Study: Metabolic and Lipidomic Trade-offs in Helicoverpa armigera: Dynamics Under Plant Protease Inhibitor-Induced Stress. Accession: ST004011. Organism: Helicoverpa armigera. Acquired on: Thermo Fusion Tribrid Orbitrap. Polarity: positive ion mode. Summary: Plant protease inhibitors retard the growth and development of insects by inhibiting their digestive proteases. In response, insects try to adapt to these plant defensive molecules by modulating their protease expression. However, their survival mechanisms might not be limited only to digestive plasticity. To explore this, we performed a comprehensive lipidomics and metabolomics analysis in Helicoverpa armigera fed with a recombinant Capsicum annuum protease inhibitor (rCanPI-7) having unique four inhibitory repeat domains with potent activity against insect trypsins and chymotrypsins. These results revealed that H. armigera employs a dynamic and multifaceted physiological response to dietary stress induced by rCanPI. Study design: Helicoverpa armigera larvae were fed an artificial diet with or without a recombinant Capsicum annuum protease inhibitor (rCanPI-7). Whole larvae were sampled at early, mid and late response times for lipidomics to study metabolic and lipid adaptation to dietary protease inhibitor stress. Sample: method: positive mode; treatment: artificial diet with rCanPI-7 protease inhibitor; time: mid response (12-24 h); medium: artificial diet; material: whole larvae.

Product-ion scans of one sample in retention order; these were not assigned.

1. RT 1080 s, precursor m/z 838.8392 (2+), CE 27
mz:226.950 int:100; mz:362.924 int:83; mz:430.911 int:69; mz:294.937 int:13; mz:158.963 int:12; mz:498.897 int:10
mz:90.976 int:7; mz:173.496 int:5

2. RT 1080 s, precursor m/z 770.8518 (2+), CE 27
mz:226.950 int:100; mz:362.924 int:50; mz:430.911 int:28; mz:158.963 int:11; mz:294.937 int:7; mz:90.976 int:5
mz:173.498 int:5

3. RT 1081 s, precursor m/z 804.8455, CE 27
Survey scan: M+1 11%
mz:226.950 int:100; mz:621.481 int:52; mz:146.981 int:36; mz:158.963 int:36; mz:362.924 int:33; mz:90.976 int:27
mz:430.911 int:27; mz:184.072 int:16; mz:745.474 int:13; mz:599.499 int:13; mz:464.807 int:10; mz:86.096 int:8
mz:498.898 int:7; mz:396.818 int:5; mz:89.059 int:5; mz:406.110 int:5; mz:294.937 int:5; mz:359.763 int:4
mz:406.139 int:4; mz:388.808 int:4

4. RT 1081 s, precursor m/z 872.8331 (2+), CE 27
mz:184.072 int:100; mz:226.950 int:77; mz:575.500 int:52; mz:430.910 int:36; mz:362.924 int:29; mz:599.499 int:24
mz:158.963 int:23; mz:90.976 int:14; mz:804.546 int:11; mz:566.885 int:7; mz:498.898 int:7; mz:173.497 int:7
mz:464.807 int:7; mz:89.059 int:6; mz:294.937 int:5; mz:284.517 int:5; mz:942.195 int:5; mz:173.505 int:4
mz:634.873 int:4

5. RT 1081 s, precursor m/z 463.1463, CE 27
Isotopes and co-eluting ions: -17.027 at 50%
mz:360.026 int:100; mz:359.026 int:34; mz:430.086 int:19; mz:342.016 int:18; mz:91.057 int:13; mz:149.044 int:11
mz:167.054 int:10; mz:341.015 int:6

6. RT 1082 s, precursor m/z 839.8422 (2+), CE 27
mz:226.950 int:100; mz:362.924 int:56; mz:430.911 int:53; mz:173.504 int:42; mz:363.927 int:27; mz:431.915 int:21
mz:158.963 int:21; mz:173.494 int:17; mz:227.953 int:14; mz:90.976 int:12; mz:294.937 int:9; mz:406.385 int:8
mz:498.900 int:8; mz:310.068 int:7; mz:931.243 int:7; mz:808.649 int:7; mz:467.225 int:6; mz:354.396 int:6
mz:246.264 int:6; mz:499.899 int:6; mz:262.729 int:6; mz:93.741 int:6

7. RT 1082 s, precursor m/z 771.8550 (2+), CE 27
mz:226.950 int:100; mz:173.503 int:50; mz:227.953 int:30; mz:430.910 int:27; mz:362.923 int:27; mz:158.963 int:20
mz:363.929 int:20; mz:431.915 int:19; mz:184.073 int:11; mz:90.976 int:10; mz:173.494 int:7; mz:405.820 int:7
mz:405.911 int:6; mz:649.203 int:6; mz:1043.399 int:5; mz:1413.036 int:5; mz:294.938 int:5; mz:1102.159 int:5
mz:1500.566 int:5; mz:142.412 int:5; mz:118.222 int:5; mz:242.624 int:5

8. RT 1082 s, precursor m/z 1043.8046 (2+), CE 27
mz:173.503 int:100; mz:226.950 int:60; mz:430.911 int:42; mz:362.923 int:28; mz:431.914 int:21; mz:173.494 int:21
mz:1999.899 int:16; mz:158.963 int:12; mz:244.615 int:11; mz:561.731 int:11; mz:499.902 int:10; mz:86.239 int:10
mz:587.879 int:10; mz:998.828 int:10; mz:635.596 int:10; mz:307.939 int:10; mz:255.406 int:9; mz:151.923 int:8
mz:128.449 int:8; mz:109.934 int:8; mz:127.568 int:8
